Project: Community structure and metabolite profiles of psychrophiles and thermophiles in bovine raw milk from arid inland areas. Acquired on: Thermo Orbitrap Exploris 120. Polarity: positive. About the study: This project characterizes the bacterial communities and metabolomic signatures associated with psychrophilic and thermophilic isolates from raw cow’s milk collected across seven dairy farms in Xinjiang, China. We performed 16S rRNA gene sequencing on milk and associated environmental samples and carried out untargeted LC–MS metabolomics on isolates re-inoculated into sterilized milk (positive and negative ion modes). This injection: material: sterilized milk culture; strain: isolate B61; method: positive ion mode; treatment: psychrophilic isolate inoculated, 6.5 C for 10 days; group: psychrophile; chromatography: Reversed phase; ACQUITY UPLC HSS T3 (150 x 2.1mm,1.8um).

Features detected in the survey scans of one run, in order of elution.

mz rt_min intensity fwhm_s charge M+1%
340.394 7.05 2.0e5 1 - -
364.358 7.05 2.0e5 6 - -
844.211 7.05 1.9e5 2 - -
744.555 7.05 1.9e5 10 - -
840.607 7.05 1.9e5 4 - -
384.208 7.05 1.9e5 2 - -
473.345 7.05 1.6e5 3 - -
720.465 7.05 1.5e5 1 - -
843.813 7.05 3.8e5 4 - -
319.300 7.05 3.5e5 5 - -
781.563 7.05 3.4e5 1 - -
508.582 7.05 3.2e5 32 - -
394.317 7.05 3.2e5 7 - -
816.590 7.05 3.2e5 3 - -
680.519 7.05 2.1e5 2 - -
327.251 7.05 2.0e5 7 - -
862.433 7.05 1.9e5 3 - -
114.066 7.05 1.7e5 2 - -
704.522 7.05 1.6e5 3 - -
616.142 7.05 1.4e5 3 - -
230.248 7.05 1.4e5 1 - -
538.620 7.06 4.0e5 3 - -
163.991 7.06 3.6e5 24 - -
858.625 7.06 2.9e5 7 - -
711.522 7.06 2.7e5 3 - -
853.798 7.06 2.3e5 2 - -
409.441 7.06 2.0e5 9 - -
670.635 7.06 2.0e5 7 - -
658.510 7.06 1.9e5 2 - -
783.544 7.06 1.8e5 3 - -
231.124 7.06 1.7e5 3 - -
658.476 7.06 1.6e5 3 - -
556.442 7.06 2.4e5 2 - -
548.362 7.06 1.7e5 4 - -
282.911 7.06 1.6e5 5 - -
553.437 7.06 1.4e5 2 - -
254.248 7.07 2.4e5 4 - -
844.408 7.07 2.3e5 5 - -
860.411 7.07 1.9e5 2 - -
619.404 7.07 1.7e5 3 - -
950.574 7.07 1.6e5 3 - -
909.497 7.07 3.6e5 2 1 58
781.964 7.07 2.9e5 4 - -
131.534 7.07 2.4e5 13 - -
426.468 7.07 2.1e5 2 - -
396.420 7.07 1.9e5 12 - -
313.274 7.07 1.9e5 11 - -
278.248 7.07 1.4e5 2 - -
782.955 7.08 2.8e5 6 - -
355.246 7.08 2.7e5 7 - -
152.995 7.08 2.7e5 18 - -
794.561 7.08 1.9e5 2 - -
388.358 7.08 3.6e5 5 1 37
614.448 7.08 2.7e5 5 - -
575.377 7.08 2.6e5 9 - -
286.274 7.08 1.9e5 7 - -
534.825 7.08 1.8e5 1 - -
221.190 7.08 1.7e5 4 - -
337.201 7.08 3.8e5 3 - -
452.484 7.08 2.3e5 22 - -
783.946 7.08 1.9e5 2 - -
594.684 7.08 1.2e5 2 - -
844.805 7.09 2.2e5 5 - -
532.354 7.09 4.4e5 5 - -
339.233 7.09 3.0e5 3 - -
865.006 7.09 2.3e5 2 - -
570.422 7.10 4.3e5 5 - -
741.196 7.10 2.8e5 37 1 71
535.327 7.10 2.5e5 4 - -
859.818 7.10 2.3e5 2 - -
858.827 7.10 2.2e5 3 - -
480.515 7.10 2.2e5 32 - -
290.622 7.10 2.2e5 2 - -
145.986 7.10 2.1e5 16 - -
816.650 7.10 1.6e5 2 - -
659.476 7.10 1.4e5 1 - -
686.478 7.10 1.4e5 3 - -
839.811 7.10 2.9e5 3 - -
781.762 7.10 2.8e5 6 - -
130.533 7.10 2.4e5 3 - -
815.699 7.10 2.2e5 9 - -
797.331 7.10 2.1e5 4 - -
844.209 7.10 2.0e5 7 - -
431.385 7.10 1.5e5 2 - -
972.697 7.11 3.2e5 5 - -
369.393 7.11 2.5e5 16 - -
783.809 7.11 2.4e5 6 - -
205.195 7.11 2.4e5 3 - -
844.604 7.11 2.4e5 3 - -
406.330 7.11 2.3e5 8 - -
798.069 7.11 2.2e5 1 - -
548.363 7.11 2.1e5 2 - -
287.222 7.11 1.9e5 2 - -
111.968 7.11 1.6e5 3 - -
654.640 7.11 1.5e5 3 - -
816.588 7.11 1.5e5 3 - -
781.364 7.11 1.4e5 2 - -
780.973 7.11 3.3e5 6 - -
111.522 7.11 2.6e5 4 - -
886.443 7.11 2.4e5 5 - -
733.552 7.11 2.4e5 4 - -
262.181 7.11 2.1e5 16 - -
501.377 7.11 1.9e5 7 - -
621.711 7.11 1.8e5 2 - -
832.242 7.11 1.7e5 6 - -
887.680 7.12 2.4e5 7 - -
779.551 7.12 2.3e5 3 - -
412.452 7.12 2.1e5 4 - -
316.321 7.12 2.0e5 3 - -
158.154 7.12 1.9e5 9 - -
519.139 7.12 1.8e5 9 - -
647.460 7.12 1.8e5 4 - -
780.571 7.12 1.8e5 3 - -
391.285 7.12 1.6e5 5 - -
738.625 7.12 1.5e5 5 - -
920.591 7.12 1.5e5 3 - -
879.746 7.12 2.1e5 22 - -
842.622 7.12 1.4e5 4 - -
743.195 7.13 1.9e5 7 - -
798.320 7.13 2.1e5 5 - -
242.248 7.14 2.2e5 7 - -
763.179 7.14 2.0e5 2 - -
607.256 7.14 2.0e5 5 - -
215.126 7.14 1.5e5 4 - -
111.522 7.14 3.2e5 3 - -
971.708 7.14 2.6e5 6 - -
457.324 7.14 2.6e5 9 - -
776.573 7.14 2.5e5 5 - -
207.018 7.14 2.2e5 11 - -
122.097 7.14 2.2e5 9 - -
685.654 7.14 1.7e5 8 - -
413.288 7.14 1.3e5 2 - -
737.503 7.15 3.2e5 5 - -
401.219 7.15 2.4e5 7 - -
860.809 7.15 2.2e5 3 - -
541.452 7.15 1.9e5 2 - -
862.433 7.15 1.8e5 3 - -
782.821 7.15 1.7e5 3 - -
226.952 7.15 1.7e5 4 - -
312.363 7.15 1.7e5 3 - -
426.467 7.15 1.6e5 3 - -
213.114 7.15 1.5e5 5 - -
709.556 7.15 1.4e5 3 - -
718.447 7.15 1.2e5 2 - -
843.613 7.15 4.4e5 3 - -
880.523 7.15 3.8e5 6 1 45
669.177 7.15 2.9e5 41 - -
861.832 7.15 2.8e5 4 - -
846.618 7.15 2.5e5 4 - -
859.618 7.15 2.4e5 3 - -
835.810 7.15 2.1e5 2 - -
973.937 7.15 2.0e5 3 - -
770.559 7.15 1.7e5 4 - -
429.089 7.15 1.5e5 6 - -
129.066 7.15 1.3e5 3 - -
720.466 7.15 9.8e4 2 - -
723.388 7.16 3.0e5 3 - -
714.233 7.16 1.8e5 4 - -
100.839 7.16 1.2e5 3 - -
689.525 7.16 4.1e5 6 - -
385.333 7.16 1.4e5 2 - -
855.423 7.17 1.9e5 2 - -
858.826 7.17 2.0e5 5 - -
940.477 7.17 1.8e5 2 - -
640.215 7.17 1.6e5 3 - -
885.733 7.17 1.5e5 3 - -
836.802 7.17 1.4e5 2 - -
915.794 7.17 1.1e5 1 - -
110.023 7.18 1.5e5 4 - -
722.482 7.18 1.9e5 1 - -
722.526 7.18 2.3e5 2 - -
864.619 7.18 1.9e5 3 - -
974.188 7.18 1.6e5 3 - -
654.604 7.18 1.5e5 2 - -
101.747 7.19 2.5e5 23 - -
104.107 7.19 2.2e5 8 - -
102.128 7.19 2.1e5 13 - -
628.500 7.19 1.8e5 3 - -
410.233 7.19 1.7e5 3 - -
963.586 7.19 1.7e5 7 - -
594.684 7.19 1.6e5 5 - -
550.629 7.19 1.3e5 2 - -
780.771 7.19 3.9e5 2 - -
847.614 7.19 3.2e5 10 - -
844.804 7.19 2.8e5 4 - -
778.564 7.19 2.4e5 3 - -
784.059 7.19 2.2e5 3 - -
782.164 7.19 2.1e5 3 - -
298.275 7.19 1.8e5 2 - -
817.580 7.19 1.8e5 2 - -
694.449 7.19 1.7e5 4 - -
718.449 7.19 1.6e5 1 - -
859.817 7.20 2.4e5 1 - -
186.981 7.20 1.3e5 3 - -
779.552 7.20 2.2e5 4 - -
616.141 7.20 1.7e5 6 - -
816.589 7.21 2.7e5 3 - -
840.007 7.21 2.4e5 4 - -
858.425 7.21 3.0e5 3 - -
350.342 7.22 2.0e5 8 - -
111.522 7.22 1.9e5 2 - -
862.592 7.22 1.8e5 2 - -
615.494 7.22 1.7e5 8 - -
550.418 7.22 1.4e5 2 - -
864.613 7.22 4.5e5 2 - -
850.220 7.22 4.2e5 3 - -
971.208 7.22 4.0e5 5 - -
584.474 7.22 3.1e5 16 - -
778.358 7.22 3.1e5 7 - -
294.280 7.22 2.4e5 3 - -
849.400 7.22 2.4e5 9 - -
316.322 7.22 2.1e5 6 - -
862.433 7.22 2.1e5 2 - -
679.534 7.22 1.9e5 5 - -
855.422 7.22 1.8e5 1 - -
308.259 7.23 2.6e5 2 - -
619.439 7.23 1.9e5 6 - -
535.428 7.23 1.8e5 3 - -
610.218 7.23 1.5e5 3 - -
776.574 7.23 2.9e5 4 - -
565.567 7.23 2.3e5 21 - -
874.583 7.23 2.2e5 6 - -
678.531 7.24 4.1e5 5 - -
368.353 7.24 3.7e5 9 - -
858.625 7.24 2.8e5 3 - -
839.807 7.24 2.3e5 3 - -
939.473 7.24 2.1e5 3 - -
539.416 7.24 1.9e5 2 - -
738.625 7.24 1.8e5 4 - -
495.390 7.24 1.6e5 4 - -
600.572 7.24 1.5e5 4 - -
737.502 7.24 3.6e5 3 - -
245.227 7.24 3.3e5 3 - -
407.336 7.24 2.3e5 3 - -
501.377 7.24 2.0e5 4 - -
879.519 7.24 2.0e5 9 - -
647.460 7.24 1.9e5 9 - -
101.955 7.24 1.3e5 4 - -
284.331 7.24 1.3e5 1 - -
865.207 7.25 4.3e5 3 - -
376.319 7.25 3.6e5 4 - -
861.831 7.25 2.8e5 6 - -
584.422 7.25 2.1e5 3 - -
890.694 7.25 2.0e5 13 - -
594.683 7.25 1.9e5 2 - -
130.533 7.25 1.9e5 3 - -
778.818 7.25 1.9e5 2 - -
607.256 7.25 1.9e5 1 - -
327.382 7.25 1.8e5 4 - -
158.154 7.25 1.8e5 7 - -
341.362 7.25 1.8e5 3 - -
454.499 7.25 1.7e5 4 - -
131.534 7.25 2.8e5 11 - -
777.572 7.25 2.4e5 6 - -
534.825 7.26 2.1e5 2 - -
399.272 7.26 2.0e5 3 - -
859.617 7.26 3.3e5 7 - -
466.130 7.26 2.8e5 2 - -
251.047 7.26 2.6e5 3 - -
149.045 7.26 2.2e5 3 - -
694.482 7.26 2.2e5 2 - -
356.071 7.26 2.0e5 2 - -
684.243 7.26 1.4e5 6 - -
167.056 7.27 4.2e5 2 - -
974.186 7.27 3.1e5 5 - -
429.089 7.27 2.7e5 3 - -
860.018 7.27 2.6e5 3 - -
304.285 7.27 2.5e5 2 - -
817.781 7.27 2.3e5 3 - -
457.351 7.27 2.2e5 13 - -
780.973 7.27 2.1e5 6 - -
860.812 7.27 2.1e5 2 - -
832.242 7.27 2.0e5 5 - -
782.164 7.27 2.0e5 1 - -
111.522 7.27 2.0e5 2 - -
413.288 7.27 1.6e5 2 - -
299.062 7.27 2.8e5 4 - -
242.248 7.27 2.5e5 3 - -
448.119 7.27 2.4e5 1 - -
523.601 7.27 2.1e5 13 - -
595.158 7.28 3.6e5 7 - -
816.588 7.28 3.3e5 4 - -
973.937 7.28 2.3e5 4 - -
921.576 7.28 2.0e5 5 - -
778.564 7.28 4.3e5 3 - -
713.507 7.28 3.0e5 3 - -
101.747 7.28 2.9e5 5 - -
816.389 7.28 2.6e5 4 - -
656.227 7.28 2.6e5 5 - -
862.594 7.28 2.2e5 3 - -
628.500 7.28 1.7e5 4 - -
382.405 7.28 1.3e5 4 - -
798.319 7.28 3.6e5 3 - -
843.413 7.28 3.2e5 9 - -
657.228 7.28 2.0e5 3 - -
319.212 7.29 4.7e5 3 - -
783.546 7.29 2.1e5 3 - -
782.820 7.29 1.8e5 2 - -
431.385 7.29 1.8e5 11 - -
913.641 7.29 1.7e5 3 - -
606.428 7.29 4.6e5 3 - -
343.212 7.29 3.1e5 3 - -
828.197 7.29 2.2e5 3 - -
778.157 7.29 2.1e5 2 - -
685.654 7.29 1.9e5 5 - -
617.139 7.29 1.9e5 3 - -
742.197 7.29 1.7e5 4 - -
396.371 7.29 1.1e5 1 - -
594.159 7.30 4.6e5 11 - -
632.193 7.30 3.6e5 4 - -
213.114 7.30 2.6e5 7 - -
859.219 7.30 2.5e5 6 - -
104.107 7.30 2.3e5 3 - -
728.468 7.30 2.3e5 3 - -
860.410 7.30 2.2e5 3 - -
854.391 7.30 2.0e5 2 - -
833.244 7.30 1.9e5 3 - -
719.542 7.30 1.9e5 2 - -
606.656 7.30 1.8e5 6 - -
714.234 7.30 1.8e5 5 - -
224.128 7.30 1.6e5 2 - -
111.522 7.31 2.3e5 3 - -
921.744 7.31 1.5e5 3 - -
382.441 7.31 3.5e5 8 - -
973.936 7.31 2.2e5 3 - -
122.097 7.32 2.1e5 8 - -
579.535 7.32 2.0e5 3 - -
682.636 7.32 1.9e5 4 - -
429.089 7.32 1.8e5 2 - -
427.321 7.32 3.4e5 2 - -
797.081 7.32 2.6e5 3 - -
885.733 7.32 1.7e5 4 - -
207.018 7.32 1.7e5 3 - -
215.126 7.32 1.7e5 3 - -
313.274 7.32 1.7e5 1 - -
760.583 7.32 1.7e5 6 - -
600.572 7.32 1.6e5 5 - -
816.789 7.33 3.5e5 7 - -
799.559 7.33 2.9e5 3 - -
840.408 7.33 2.7e5 3 - -
226.181 7.33 2.4e5 3 - -
950.574 7.33 1.9e5 3 - -
231.124 7.33 1.5e5 3 - -
856.615 7.33 1.4e5 1 - -
862.231 7.33 3.2e5 3 - -
587.550 7.33 1.7e5 3 - -
615.493 7.33 1.5e5 3 - -
286.311 7.33 1.4e5 4 - -
845.006 7.34 2.9e5 4 - -
568.428 7.34 2.8e5 9 - -
534.825 7.34 1.5e5 3 - -
743.195 7.34 1.5e5 6 - -
408.369 7.34 3.5e5 5 - -
647.342 7.34 3.3e5 8 - -
381.340 7.34 2.9e5 3 - -
226.952 7.34 2.6e5 6 - -
818.373 7.34 2.2e5 3 - -
102.128 7.34 2.0e5 4 - -
550.418 7.34 2.0e5 5 - -
783.809 7.34 2.0e5 3 - -
316.321 7.34 1.7e5 2 - -
527.435 7.34 1.5e5 4 - -
859.818 7.35 4.6e5 5 - -
407.337 7.35 3.8e5 4 - -
452.395 7.35 2.9e5 10 - -
778.359 7.35 2.6e5 2 - -
451.363 7.35 2.5e5 4 - -
606.656 7.35 2.4e5 5 - -
640.215 7.35 2.3e5 8 - -
707.257 7.35 2.1e5 5 - -
833.242 7.35 2.1e5 1 - -
981.280 7.35 1.9e5 2 - -
519.140 7.35 1.9e5 4 - -
738.624 7.35 1.7e5 3 - -
779.150 7.35 1.6e5 2 - -
798.319 7.35 2.9e5 5 - -
972.199 7.35 2.1e5 6 - -
844.405 7.36 3.9e5 9 - -
781.964 7.36 3.1e5 4 - -
782.358 7.36 2.7e5 4 - -
297.241 7.36 2.6e5 4 - -
849.398 7.37 3.2e5 4 - -
398.387 7.37 1.8e5 3 - -
364.343 7.37 2.6e5 4 - -
934.641 7.37 2.0e5 5 - -
722.524 7.37 1.9e5 1 - -
480.514 7.37 1.8e5 1 - -
879.746 7.37 1.7e5 3 - -
779.350 7.38 2.3e5 4 - -
213.114 7.38 1.7e5 6 - -
391.285 7.38 1.6e5 2 - -
856.211 7.38 3.4e5 13 - -
816.388 7.38 2.6e5 4 - -
118.528 7.38 2.5e5 3 - -
497.389 7.38 2.5e5 8 - -
676.499 7.38 2.3e5 8 - -
862.591 7.38 2.0e5 3 - -
545.403 7.38 1.9e5 4 - -
397.251 7.38 1.9e5 2 - -
913.640 7.38 1.7e5 2 - -
